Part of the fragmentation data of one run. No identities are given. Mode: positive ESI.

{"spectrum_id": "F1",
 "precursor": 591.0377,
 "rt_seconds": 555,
 "masses": [87.040, 99.077, 103.034, 117.088, 133.081, 184.882, 233.165, 261.116, 313.184, 319.168, 331.199, 371.222, 377.199, 380.736, 389.232, 410.241, 417.252, 435.238, 438.775, 447.277, 505.279, 505.323, 587.852, 588.104, 588.363, 588.849, 589.418, 591.033],
 "heights": [3.0, 4.0, 3.6, 5.5, 2.5, 2.9, 2.6, 3.1, 2.9, 2.8, 3.6, 2.3, 3.2, 2.9, 5.8, 5.4, 4.8, 4.1, 2.5, 5.3, 3.1, 2.6, 4.5, 5.0, 4.2, 2.8, 2.5, 100.0]}

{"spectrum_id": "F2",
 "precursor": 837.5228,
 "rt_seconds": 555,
 "masses": [108.082, 115.069, 117.086, 186.115, 208.112, 371.224, 389.226, 415.211, 433.228, 458.273, 497.298, 505.315, 583.358, 603.397, 612.883, 621.404, 671.425, 723.422, 727.807, 737.494, 757.485, 790.805, 791.151, 791.482, 808.515, 809.558, 810.030, 837.523],
 "heights": [3.1, 2.5, 2.5, 2.1, 2.8, 2.3, 3.2, 2.0, 3.4, 2.1, 1.9, 2.6, 2.0, 3.1, 1.9, 2.2, 3.4, 2.2, 1.9, 2.1, 2.6, 2.8, 3.4, 2.9, 3.6, 2.2, 2.0, 100.0]}

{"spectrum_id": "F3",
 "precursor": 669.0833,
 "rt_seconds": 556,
 "masses": [115.069, 117.086, 133.079, 175.087, 177.107, 179.111, 387.214, 389.236, 407.169, 407.201, 419.245, 435.236, 437.207, 447.266, 454.267, 467.287, 593.369, 607.373, 609.348, 615.041, 624.368, 637.399, 666.060, 666.399, 666.733, 667.372, 667.425, 669.082],
 "heights": [1.6, 2.4, 1.8, 2.0, 2.3, 1.7, 1.8, 1.8, 1.6, 1.6, 1.5, 2.9, 1.7, 1.5, 1.5, 2.3, 1.5, 1.8, 1.8, 1.8, 2.0, 1.8, 2.0, 2.7, 1.7, 2.2, 1.8, 100.0]}

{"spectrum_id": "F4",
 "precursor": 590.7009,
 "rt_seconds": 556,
 "masses": [89.057, 113.133, 117.086, 175.125, 313.183, 331.196, 375.218, 389.233, 390.240, 409.251, 431.194, 435.247, 439.752, 447.275, 449.251, 488.288, 505.309, 526.325, 555.841, 570.392, 587.862, 588.100, 588.348, 588.606, 588.861, 590.702],
 "heights": [1.9, 1.9, 2.0, 2.6, 2.2, 2.2, 2.1, 5.8, 2.7, 2.0, 1.9, 2.2, 2.0, 5.1, 2.5, 1.9, 2.6, 2.3, 2.9, 2.0, 2.9, 6.5, 3.6, 4.3, 2.9, 100.0]}

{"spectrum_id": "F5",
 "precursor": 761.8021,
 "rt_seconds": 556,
 "masses": [87.042, 117.087, 151.080, 188.096, 345.184, 425.245, 455.253, 463.266, 505.301, 621.379, 653.384, 695.412, 702.448, 707.427, 707.764, 715.082, 715.402, 728.473, 728.965, 757.487, 757.991, 758.092, 758.493, 758.588, 758.994, 759.492, 759.997, 761.803],
 "heights": [2.5, 2.1, 3.2, 2.8, 2.2, 2.4, 2.2, 2.4, 2.4, 2.7, 2.6, 2.3, 2.4, 2.7, 2.3, 2.6, 2.4, 4.2, 2.5, 9.2, 100.0, 2.9, 91.8, 3.1, 46.6, 23.3, 3.3, 98.1]}

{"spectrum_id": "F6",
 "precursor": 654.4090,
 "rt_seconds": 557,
 "masses": [108.081, 117.086, 118.088, 177.105, 319.169, 331.190, 374.214, 377.197, 389.235, 391.212, 405.227, 424.762, 425.235, 435.237, 449.257, 483.282, 490.286, 493.288, 507.301, 512.295, 593.360, 595.350, 607.368, 609.371, 651.375, 651.721, 652.059, 654.407],
 "heights": [3.7, 8.6, 2.5, 2.4, 2.2, 2.5, 2.5, 3.4, 2.3, 4.2, 2.7, 3.3, 2.5, 3.2, 2.6, 2.2, 2.1, 2.2, 2.5, 2.1, 3.0, 2.1, 2.5, 2.3, 5.2, 7.8, 2.5, 100.0]}

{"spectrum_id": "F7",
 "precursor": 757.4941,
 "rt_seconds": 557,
 "masses": [117.088, 175.128, 186.116, 233.168, 313.187, 331.197, 389.239, 393.199, 419.247, 447.277, 448.282, 463.267, 505.316, 506.319, 563.358, 564.360, 621.394, 679.435, 702.786, 732.122, 732.456, 737.473, 757.495],
 "heights": [1.8, 0.8, 0.8, 0.6, 0.5, 0.6, 1.3, 0.7, 0.6, 1.5, 0.8, 0.5, 1.7, 0.9, 1.4, 0.9, 0.8, 1.2, 0.5, 0.6, 0.8, 1.0, 100.0]}

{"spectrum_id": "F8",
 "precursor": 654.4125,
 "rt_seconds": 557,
 "masses": [87.043, 89.058, 99.076, 115.069, 117.085, 157.115, 233.177, 349.176, 359.204, 361.213, 381.222, 389.223, 393.193, 417.747, 433.234, 447.280, 465.250, 468.279, 475.285, 512.288, 593.354, 634.392, 635.636, 651.385, 651.719, 652.055, 654.410],
 "heights": [2.0, 1.8, 2.4, 2.2, 3.1, 1.7, 1.7, 2.4, 1.7, 1.7, 2.2, 2.7, 2.7, 1.6, 2.9, 1.8, 2.2, 1.9, 1.9, 1.7, 2.0, 1.6, 1.7, 2.2, 3.2, 2.5, 100.0]}

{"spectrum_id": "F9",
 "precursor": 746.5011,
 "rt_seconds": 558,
 "masses": [99.078, 115.071, 117.087, 133.082, 157.099, 157.119, 175.128, 186.117, 233.166, 313.186, 331.200, 371.227, 389.238, 447.277, 448.283, 505.319, 506.318, 561.347, 563.355, 564.356, 619.376, 621.396, 622.398, 679.440, 680.440, 737.479, 739.478, 744.459],
 "heights": [23.9, 29.7, 49.8, 24.3, 17.9, 28.4, 33.7, 27.3, 20.0, 41.9, 43.6, 26.8, 100.0, 85.1, 32.8, 94.0, 32.0, 20.3, 45.2, 31.5, 17.2, 46.7, 17.9, 45.8, 18.4, 38.2, 18.0, 21.9]}

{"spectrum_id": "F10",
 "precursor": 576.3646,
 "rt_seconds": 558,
 "masses": [105.071, 108.079, 162.991, 233.161, 289.149, 313.187, 331.198, 333.180, 343.204, 389.239, 391.216, 417.256, 417.756, 419.238, 447.274, 448.283, 460.777, 504.326, 505.319, 511.319, 561.335, 565.351, 576.364],
 "heights": [3.1, 6.2, 3.6, 2.9, 3.3, 3.8, 3.2, 4.7, 3.1, 6.0, 4.3, 3.0, 3.3, 4.0, 5.8, 5.3, 2.9, 3.6, 4.7, 3.5, 3.2, 3.2, 100.0]}

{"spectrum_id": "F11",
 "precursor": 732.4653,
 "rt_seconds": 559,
 "masses": [99.078, 108.084, 115.072, 117.087, 133.082, 144.070, 157.120, 177.107, 233.171, 367.211, 391.222, 393.203, 417.261, 439.768, 447.265, 454.779, 461.271, 520.311, 549.329, 595.352, 673.109, 683.423, 683.773, 685.409, 729.464, 729.782, 730.692, 732.463],
 "heights": [2.9, 2.6, 2.6, 2.3, 3.1, 2.1, 3.0, 2.1, 1.6, 2.0, 2.0, 1.7, 1.7, 1.6, 1.8, 1.7, 2.3, 1.8, 2.1, 2.4, 3.1, 1.6, 1.7, 1.9, 1.8, 1.7, 1.9, 100.0]}

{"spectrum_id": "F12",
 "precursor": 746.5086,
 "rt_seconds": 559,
 "masses": [99.079, 115.072, 117.088, 157.118, 175.128, 186.122, 233.170, 291.207, 313.191, 331.200, 389.241, 390.244, 447.282, 448.284, 505.324, 506.325, 561.349, 563.363, 564.361, 603.391, 621.404, 622.398, 679.443, 680.449, 737.484, 738.497, 740.477, 743.487],
 "heights": [30.5, 28.0, 56.6, 20.7, 48.5, 23.6, 20.3, 16.1, 38.4, 41.6, 95.9, 25.8, 100.0, 27.9, 64.3, 25.8, 17.5, 66.7, 27.0, 14.4, 57.9, 21.0, 40.1, 14.0, 44.6, 20.4, 14.4, 15.2]}

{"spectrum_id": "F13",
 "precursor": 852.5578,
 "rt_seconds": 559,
 "masses": [97.063, 115.073, 117.087, 133.082, 175.133, 215.142, 233.166, 244.162, 347.193, 389.242, 405.237, 447.276, 463.272, 487.764, 505.319, 563.371, 579.358, 621.410, 622.415, 637.385, 679.430, 680.448, 695.441, 732.118, 753.482, 811.524, 849.528, 852.559],
 "heights": [1.5, 1.1, 2.1, 1.1, 1.1, 1.7, 1.1, 1.6, 1.1, 1.5, 1.2, 1.5, 1.1, 1.1, 1.7, 1.6, 2.1, 1.1, 1.1, 1.4, 1.1, 1.3, 1.3, 1.1, 1.6, 2.0, 1.1, 100.0]}

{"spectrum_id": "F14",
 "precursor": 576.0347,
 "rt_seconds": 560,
 "masses": [115.075, 117.088, 134.997, 157.119, 175.129, 191.124, 314.206, 331.198, 347.197, 364.217, 387.225, 389.242, 431.259, 432.250, 447.279, 448.279, 449.741, 487.303, 505.322, 521.315, 565.366, 571.334, 574.374, 576.037],
 "heights": [4.6, 5.8, 3.9, 4.5, 5.6, 4.1, 5.5, 5.0, 4.8, 5.6, 4.5, 7.6, 6.1, 5.3, 4.0, 4.6, 5.0, 4.2, 5.6, 4.9, 4.2, 4.0, 4.4, 100.0]}

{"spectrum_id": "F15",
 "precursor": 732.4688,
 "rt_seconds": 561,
 "masses": [87.042, 108.082, 117.089, 133.084, 144.071, 151.083, 173.079, 338.197, 375.222, 393.206, 403.241, 411.237, 418.241, 432.263, 434.248, 469.279, 477.287, 490.297, 498.309, 507.307, 513.312, 519.319, 607.394, 673.439, 677.438, 709.459, 728.987, 732.469],
 "heights": [1.2, 1.3, 2.0, 1.3, 1.7, 1.4, 1.2, 1.3, 1.4, 1.6, 1.7, 2.0, 1.7, 1.6, 1.6, 1.3, 1.2, 1.3, 1.2, 1.6, 1.2, 1.7, 1.2, 2.1, 1.3, 1.3, 1.3, 100.0]}

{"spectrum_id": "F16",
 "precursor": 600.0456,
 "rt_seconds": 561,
 "masses": [108.085, 117.088, 132.026, 133.083, 158.961, 175.130, 233.171, 303.137, 313.193, 319.165, 343.190, 361.181, 389.240, 419.224, 424.249, 431.249, 447.284, 453.276, 467.307, 477.252, 477.302, 482.309, 492.276, 503.306, 561.359, 563.357, 576.067, 600.045],
 "heights": [3.4, 5.3, 3.1, 8.0, 3.7, 6.5, 3.9, 4.7, 3.6, 3.8, 5.0, 3.4, 7.6, 5.1, 4.0, 3.4, 5.6, 4.0, 3.6, 3.3, 4.1, 4.1, 3.6, 3.4, 4.9, 9.3, 3.8, 100.0]}

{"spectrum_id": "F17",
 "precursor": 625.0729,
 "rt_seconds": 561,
 "masses": [108.084, 115.074, 117.090, 133.083, 233.171, 314.198, 331.203, 359.216, 388.238, 389.242, 421.233, 505.332, 521.315, 540.000, 541.003, 558.004, 563.383, 564.368, 593.377, 600.719, 609.367, 621.408, 622.020, 622.378, 622.711, 623.023, 623.371, 625.072],
 "heights": [2.9, 2.4, 3.1, 2.9, 2.4, 2.9, 2.9, 2.6, 2.9, 3.2, 3.9, 4.0, 2.4, 4.9, 2.6, 2.6, 3.1, 2.5, 3.1, 2.4, 4.1, 2.7, 22.5, 6.6, 3.8, 14.9, 7.9, 100.0]}

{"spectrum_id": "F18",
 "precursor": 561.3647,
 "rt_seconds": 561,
 "masses": [89.061, 108.085, 117.089, 175.132, 177.146, 233.168, 313.188, 321.700, 338.201, 351.218, 375.232, 380.239, 395.749, 438.267, 441.243, 447.283, 461.319, 475.942, 483.811, 505.324, 538.335, 545.356, 547.336, 556.359, 559.367, 561.363],
 "heights": [4.3, 4.9, 6.0, 3.6, 3.5, 5.3, 5.8, 3.6, 3.6, 4.0, 4.5, 4.7, 3.6, 3.6, 3.8, 5.0, 3.8, 3.8, 3.6, 3.5, 3.6, 8.5, 3.5, 3.8, 8.3, 100.0]}

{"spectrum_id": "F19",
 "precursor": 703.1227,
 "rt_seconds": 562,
 "masses": [99.080, 117.090, 133.082, 177.111, 291.211, 305.159, 333.186, 388.230, 429.281, 432.260, 453.286, 454.288, 465.269, 476.294, 477.298, 535.338, 623.392, 637.413, 649.683, 654.426, 654.757, 685.421, 695.433, 699.960, 700.102, 700.766, 701.094, 703.121],
 "heights": [1.8, 2.1, 2.9, 1.6, 1.8, 1.9, 2.5, 1.5, 1.6, 1.5, 1.5, 1.4, 1.5, 1.7, 1.5, 2.1, 2.2, 1.9, 1.8, 2.1, 2.0, 1.5, 1.8, 1.5, 2.1, 1.6, 2.6, 100.0]}

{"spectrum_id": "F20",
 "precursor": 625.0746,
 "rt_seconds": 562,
 "masses": [108.083, 115.074, 117.087, 175.132, 177.108, 219.155, 233.169, 363.189, 389.246, 393.963, 403.251, 417.250, 424.277, 435.250, 447.287, 461.289, 477.985, 478.974, 505.326, 537.316, 540.002, 551.338, 563.375, 622.019, 622.380, 623.026, 623.370, 625.073],
 "heights": [2.0, 4.0, 2.7, 2.7, 2.0, 2.1, 2.6, 2.7, 2.6, 2.4, 1.8, 2.2, 2.1, 2.5, 3.3, 1.7, 2.6, 1.6, 2.3, 1.9, 2.3, 1.6, 2.1, 17.3, 2.3, 7.8, 2.4, 100.0]}

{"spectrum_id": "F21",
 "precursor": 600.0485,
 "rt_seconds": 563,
 "masses": [117.091, 133.084, 157.110, 177.110, 255.149, 285.163, 329.236, 347.199, 350.192, 361.184, 366.220, 380.237, 395.243, 411.239, 424.278, 438.279, 444.282, 446.272, 447.264, 453.767, 461.277, 477.265, 508.308, 580.705, 581.045, 593.349, 598.342, 600.047],
 "heights": [15.5, 11.0, 15.2, 12.0, 10.8, 14.8, 10.9, 9.3, 12.0, 10.4, 9.3, 13.6, 9.1, 9.4, 12.4, 12.2, 12.2, 9.3, 10.6, 11.8, 11.0, 11.3, 12.5, 9.3, 13.2, 9.2, 10.4, 100.0]}

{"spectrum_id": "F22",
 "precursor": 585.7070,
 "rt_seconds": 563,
 "masses": [117.090, 144.078, 313.193, 317.151, 375.196, 380.232, 389.239, 389.269, 431.261, 447.291, 449.276, 466.299, 476.316, 483.292, 489.298, 496.318, 505.330, 518.322, 549.316, 561.345, 561.761, 562.033, 563.333, 566.370, 566.694, 576.883, 583.391, 585.706],
 "heights": [11.4, 5.1, 7.7, 7.4, 11.6, 8.1, 7.1, 6.9, 5.1, 6.1, 5.2, 5.0, 5.1, 6.3, 6.2, 6.0, 10.9, 7.6, 6.1, 5.1, 5.8, 6.8, 7.9, 6.6, 5.1, 5.8, 5.1, 100.0]}

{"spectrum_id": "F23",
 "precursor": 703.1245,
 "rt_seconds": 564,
 "masses": [133.084, 157.124, 177.111, 223.135, 381.232, 388.238, 389.245, 393.205, 410.252, 418.246, 424.252, 429.267, 440.248, 447.275, 449.260, 483.288, 579.364, 648.759, 655.399, 700.006, 700.450, 700.766, 701.436, 701.511, 703.124],
 "heights": [1.7, 1.4, 1.5, 1.1, 1.3, 1.5, 1.3, 1.5, 1.6, 1.5, 1.6, 1.2, 1.1, 1.5, 1.1, 1.4, 1.2, 1.5, 1.5, 1.4, 2.8, 2.1, 1.2, 1.3, 100.0]}

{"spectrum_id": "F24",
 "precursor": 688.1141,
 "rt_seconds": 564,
 "masses": [99.080, 115.076, 117.089, 157.123, 175.132, 177.112, 233.172, 319.175, 389.250, 407.184, 440.270, 446.287, 449.265, 454.274, 463.285, 521.322, 535.351, 565.351, 639.410, 639.749, 640.077, 667.419, 681.429, 685.428, 685.764, 686.098, 686.431, 688.113],
 "heights": [2.0, 2.4, 3.9, 2.0, 1.6, 3.0, 1.9, 2.1, 2.1, 1.6, 1.9, 2.4, 2.5, 3.1, 2.1, 1.7, 1.9, 2.4, 2.7, 2.7, 3.0, 1.7, 2.7, 3.9, 5.5, 5.5, 1.9, 100.0]}

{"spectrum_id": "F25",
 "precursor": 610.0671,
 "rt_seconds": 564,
 "masses": [108.086, 117.090, 133.084, 144.075, 157.121, 175.130, 177.113, 191.127, 233.171, 313.192, 331.202, 333.185, 377.213, 382.234, 388.230, 389.245, 409.251, 433.263, 435.248, 447.282, 463.294, 491.312, 493.298, 505.329, 563.369, 564.373, 608.040, 610.065],
 "heights": [2.3, 4.2, 2.5, 2.5, 2.7, 2.5, 2.1, 2.5, 3.3, 2.1, 2.2, 2.2, 2.3, 2.0, 3.3, 3.6, 3.1, 2.5, 2.6, 2.2, 2.2, 2.0, 2.5, 2.9, 2.9, 2.0, 3.7, 100.0]}

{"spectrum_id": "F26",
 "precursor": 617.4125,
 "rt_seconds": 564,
 "masses": [117.089, 133.083, 313.195, 331.208, 342.221, 345.201, 374.221, 377.211, 380.238, 389.249, 403.243, 409.257, 429.271, 431.258, 432.264, 435.250, 447.286, 461.283, 490.304, 493.283, 497.311, 505.326, 519.322, 595.389, 614.723, 615.057, 615.392, 615.724],
 "heights": [51.2, 45.5, 59.7, 40.1, 34.6, 38.6, 36.4, 58.3, 41.2, 91.1, 68.3, 34.2, 36.1, 35.3, 100.0, 38.4, 56.5, 49.7, 43.2, 60.7, 34.6, 75.1, 43.0, 38.4, 57.2, 85.4, 77.1, 40.4]}

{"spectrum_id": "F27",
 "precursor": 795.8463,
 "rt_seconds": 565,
 "masses": [99.082, 117.090, 157.119, 166.087, 175.132, 177.113, 186.118, 371.239, 375.232, 389.246, 433.274, 447.285, 491.312, 505.334, 549.356, 563.375, 607.397, 621.408, 665.439, 679.444, 723.469, 737.493, 741.797, 747.142, 781.522, 793.522, 794.019, 795.846],
 "heights": [5.9, 9.0, 5.3, 4.2, 8.4, 5.3, 4.4, 5.4, 7.4, 5.0, 5.3, 11.8, 4.3, 4.8, 9.3, 5.6, 4.6, 7.3, 7.2, 5.9, 10.0, 5.0, 5.4, 4.5, 5.5, 23.7, 21.8, 100.0]}

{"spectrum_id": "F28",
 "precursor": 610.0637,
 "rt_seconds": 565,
 "masses": [87.041, 115.074, 117.091, 157.119, 175.131, 177.111, 233.173, 313.191, 319.168, 331.203, 375.235, 377.208, 380.248, 389.242, 391.221, 410.254, 435.248, 439.272, 447.286, 449.264, 468.287, 497.308, 505.328, 551.335, 563.371, 591.617, 610.061],
 "heights": [2.0, 1.3, 2.1, 1.3, 1.5, 1.3, 1.7, 1.4, 1.3, 2.1, 1.6, 1.5, 1.3, 4.2, 2.6, 1.4, 1.3, 2.5, 2.1, 1.4, 1.8, 2.1, 3.0, 2.0, 2.3, 1.4, 100.0]}

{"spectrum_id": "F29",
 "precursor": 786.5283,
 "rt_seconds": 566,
 "masses": [87.044, 115.072, 117.090, 157.117, 175.130, 186.120, 313.193, 331.205, 389.243, 390.247, 441.257, 447.287, 448.289, 505.326, 506.327, 563.375, 564.373, 621.412, 679.452, 727.466, 732.132, 732.467, 737.494, 766.155, 766.494, 766.834, 767.158, 786.528],
 "heights": [0.9, 0.8, 1.3, 1.7, 1.6, 1.2, 1.2, 1.0, 2.9, 1.0, 0.7, 1.7, 0.7, 1.2, 0.7, 1.2, 0.8, 1.1, 1.4, 1.0, 0.7, 0.9, 1.5, 1.6, 0.9, 0.7, 1.4, 100.0]}

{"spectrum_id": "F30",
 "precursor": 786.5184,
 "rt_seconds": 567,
 "masses": [99.078, 108.082, 115.071, 117.087, 157.099, 157.118, 175.127, 186.119, 313.191, 331.201, 371.229, 389.241, 390.243, 447.281, 448.281, 505.319, 506.325, 563.360, 621.404, 679.444, 719.483, 737.480, 738.487, 766.150, 766.484, 766.812, 786.518],
 "heights": [0.7, 0.5, 0.7, 1.3, 0.8, 0.6, 1.2, 0.9, 0.7, 0.7, 0.6, 1.9, 0.6, 1.8, 0.6, 1.8, 0.6, 1.6, 1.1, 0.9, 0.5, 0.9, 0.6, 1.0, 1.7, 0.9, 100.0]}

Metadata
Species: Mus musculus
Mass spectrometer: maXis
Method: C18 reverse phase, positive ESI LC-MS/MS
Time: day after treatment: d8
Treatment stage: Post-treatment
Treatment: drinking water only (control)
Material: feces
Repository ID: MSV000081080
